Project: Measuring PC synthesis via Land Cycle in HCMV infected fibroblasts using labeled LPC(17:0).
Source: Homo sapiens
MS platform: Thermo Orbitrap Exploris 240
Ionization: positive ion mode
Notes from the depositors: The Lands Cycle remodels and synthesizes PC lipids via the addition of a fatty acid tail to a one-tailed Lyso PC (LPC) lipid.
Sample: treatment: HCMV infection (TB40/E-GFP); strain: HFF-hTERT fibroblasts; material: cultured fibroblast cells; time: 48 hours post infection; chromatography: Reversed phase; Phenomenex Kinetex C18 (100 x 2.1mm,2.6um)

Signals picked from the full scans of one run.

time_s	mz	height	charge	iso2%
915	1684.9555	6.2e4	1	-
915	864.8518	1.1e5	1	-
915	948.9459	9.6e4	1	-
915	869.8071	8.4e4	-	-
919	1723.4657	7.0e4	1	-
920	1721.9675	6.1e4	1	-
920	660.5922	5.8e4	-	-
929	1797.9845	5.7e4	-	-
929	1797.4833	5.5e4	-	-
931	484.2752	6.9e4	-	-
932	1399.3120	1.2e5	1	61
932	878.8164	8.6e4	-	-
933	676.5563	7.0e4	-	-
934	904.8315	8.0e4	-	-
938	497.3815	1.3e5	-	-
944	988.9230	6.3e4	-	-
948	760.5843	2.1e5	-	-
952	517.4466	1.2e5	-	-
957	529.4140	5.2e4	-	-
959	904.8319	8.2e4	-	-
960	665.5691	6.0e4	-	-
961	685.4350	5.7e4	-	-
971	880.7431	5.4e4	-	-
973	904.8314	8.5e4	-	-
974	228.2321	5.5e4	-	-
976	648.5251	9.7e4	-	-
976	258.2701	6.7e4	-	-
977	509.2120	5.6e4	-	-
978	979.8506	6.2e4	-	-
979	532.4479	5.3e4	-	-
987	258.2701	7.3e4	-	-
988	878.8165	9.5e4	-	-
990	209.1172	6.8e5	-	-
990	904.8317	8.3e4	-	-
997	467.1651	1.0e5	-	-
997	663.6113	6.3e4	-	-
997	593.4658	5.5e4	-	-
998	418.2588	5.3e5	-	-
998	616.4627	2.0e5	-	-
998	674.5043	1.3e5	-	-
998	904.8322	1.1e5	-	-
998	517.2195	7.9e4	-	-
998	488.3006	7.7e4	-	-
998	908.8624	6.0e4	-	-
998	482.4284	5.9e4	-	-
998	647.2975	5.3e4	-	-
999	988.9239	8.0e4	1	-
999	741.6790	7.1e4	-	-
999	469.2196	2.1e5	-	-
1013	364.1600	5.4e4	-	-
1014	423.2142	6.4e5	-	-
1015	722.5265	5.5e4	1	-
1017	491.2310	5.5e4	-	-
1017	972.8942	5.3e4	-	-
1020	643.3455	6.1e4	-	-
1020	613.1811	5.7e4	-	-
1022	453.2247	2.1e5	1	-
1025	811.7569	6.0e4	-	-
1026	483.2716	4.3e5	-	-
1029	417.1439	7.7e4	-	-
1030	471.2141	2.9e5	-	-
1030	726.3687	7.5e4	-	-
1031	442.2280	3.7e5	-	-
1031	427.1726	2.9e5	-	-
1031	258.2701	9.1e4	-	-
1031	658.4099	5.9e4	-	-
1032	441.1883	6.5e4	-	-
1032	773.3650	5.5e4	-	-
1033	424.2175	1.6e5	-	-
1033	426.3425	6.3e4	-	-
1034	611.4133	5.9e4	-	-
1035	420.3189	6.1e4	-	-
1036	551.3561	8.5e4	-	-
1036	568.2490	5.4e4	-	-
1038	962.9082	6.2e4	-	-
1038	485.1587	5.6e4	-	-
1039	484.2751	1.1e5	-	-
1039	665.3080	9.7e4	-	-
1040	479.3196	1.9e5	-	-
1040	312.3260	7.7e4	-	-
1040	431.2427	9.2e4	-	-
1040	548.3581	8.4e4	-	-
1040	286.3014	8.3e4	-	-
1041	466.1448	6.9e4	-	-
1041	506.3110	5.7e4	-	-
1042	457.1364	1.1e5	-	-
1044	382.1706	1.6e5	-	-
1044	536.4001	1.3e5	-	-
1044	353.2661	6.4e4	-	-
1044	341.3049	5.5e4	-	-
1044	565.4344	5.4e4	-	-
1045	904.8317	8.6e4	-	-
1045	409.1621	1.5e5	-	-
1045	494.4113	1.4e5	-	-
1045	506.3474	7.3e4	-	-
1051	381.1672	6.3e5	-	-
1051	904.8294	5.5e4	-	-
1052	767.4120	7.0e4	-	-
1053	684.3218	8.1e4	-	-
1053	532.2749	6.7e4	-	-
1054	225.1961	8.6e4	-	-
1055	660.3528	7.5e4	-	-
1056	725.3654	1.4e5	-	-
1056	339.3450	9.8e4	-	-
1056	904.8314	7.0e4	-	-
1056	299.0616	6.1e4	-	-
1056	228.2321	5.5e4	-	-
1057	906.2577	6.3e4	-	-
1058	499.1832	6.5e4	-	-
1059	472.2174	9.4e4	-	-
1059	707.3546	7.2e4	-	-
1059	988.9230	6.4e4	-	-
1061	395.2258	3.0e5	-	-
1061	490.2279	2.7e5	-	-
1061	428.1760	8.6e4	-	-
1063	569.3664	1.7e5	-	-
1063	713.6478	9.0e4	-	-
1063	576.4173	5.8e4	-	-
1064	671.6011	6.7e5	-	-
1064	478.3890	5.3e5	-	-
1064	520.3631	4.4e5	-	-
1064	657.5854	1.7e5	-	-
1064	440.3581	1.2e5	-	-
1064	415.2115	7.1e4	-	-
1064	532.3631	6.5e4	-	-
1065	562.4100	2.5e5	1	-
1065	629.5541	1.7e5	1	-
1066	683.3184	1.7e5	-	-
1066	258.2701	9.1e4	-	-
1068	405.2101	8.1e4	-	-
1069	478.3162	5.8e5	-	-
1069	484.1553	1.9e5	-	-
1069	601.5231	1.4e5	-	-
1069	399.3662	7.8e4	-	-
1069	766.5798	6.4e4	-	-
1069	658.5886	5.4e4	-	-
1070	531.2716	1.7e5	-	-
1070	702.3996	7.6e4	-	-
1072	442.2951	8.9e4	-	-
1072	221.1172	7.8e4	-	-
1073	484.2691	5.8e5	-	-
1073	904.8321	8.0e4	-	-
1074	404.2067	3.3e5	-	-
1074	610.4099	1.2e5	-	-
1074	574.2021	5.6e4	-	-
1074	430.2588	5.6e4	-	-
1075	502.3526	3.3e5	1	-
1075	419.2428	1.8e5	-	-
1076	359.2046	2.8e5	-	-
1076	521.3665	1.6e5	-	-
1076	251.1641	1.6e5	1	-
1077	962.9090	5.9e4	-	-
1077	380.3522	9.6e4	-	-
1077	904.8321	8.7e4	-	-
1077	768.7066	6.2e4	-	-
1077	447.3468	5.7e4	-	-
1077	954.8472	5.2e4	1	-
1078	437.2726	2.6e5	-	-
1078	587.4557	6.9e4	-	-
1079	461.3090	6.1e4	-	-
1081	443.2312	6.5e4	-	-
1082	699.6321	4.9e5	-	-
1082	568.3630	4.4e5	-	-
1082	488.3369	8.5e4	-	-
1082	751.5608	7.6e4	-	-
1082	668.5819	5.4e4	-	-
1083	485.2724	1.9e5	-	-
1083	464.2642	1.5e5	-	-
1083	548.3944	5.6e4	-	-
1087	503.4135	5.9e4	-	-
1088	526.2022	1.1e5	-	-
1089	678.3631	7.3e4	-	-
1089	423.2206	5.3e4	-	-
1090	460.3057	1.9e5	-	-
1091	672.6043	1.7e5	-	-
1091	720.4101	7.1e4	-	-
1091	543.4295	6.7e4	-	-
1092	554.3474	7.7e4	1	-
1092	804.5035	5.5e4	-	-
1093	377.2151	2.7e5	-	-
1093	756.6976	5.9e4	-	-
1093	988.9235	5.7e4	-	-
1095	520.4359	1.1e5	-	-
1097	493.2584	8.9e4	-	-
1097	573.4400	7.8e4	-	-
1098	341.1746	5.2e4	-	-
1099	465.2675	5.5e4	-	-
1101	377.1958	1.3e5	-	-
1104	422.2173	1.9e5	-	-
1105	878.8165	8.9e4	-	-
1110	550.3526	2.0e5	-	-
1111	479.3923	1.9e5	-	-
1112	660.4890	1.5e5	-	-
1112	631.4817	6.6e4	-	-
1112	420.2461	5.5e4	-	-
1112	491.2311	5.4e4	-	-
1113	381.2975	9.4e4	-	-
1128	396.3320	8.7e4	-	-
1131	450.3577	2.7e5	-	-
1131	579.2715	6.4e4	-	-
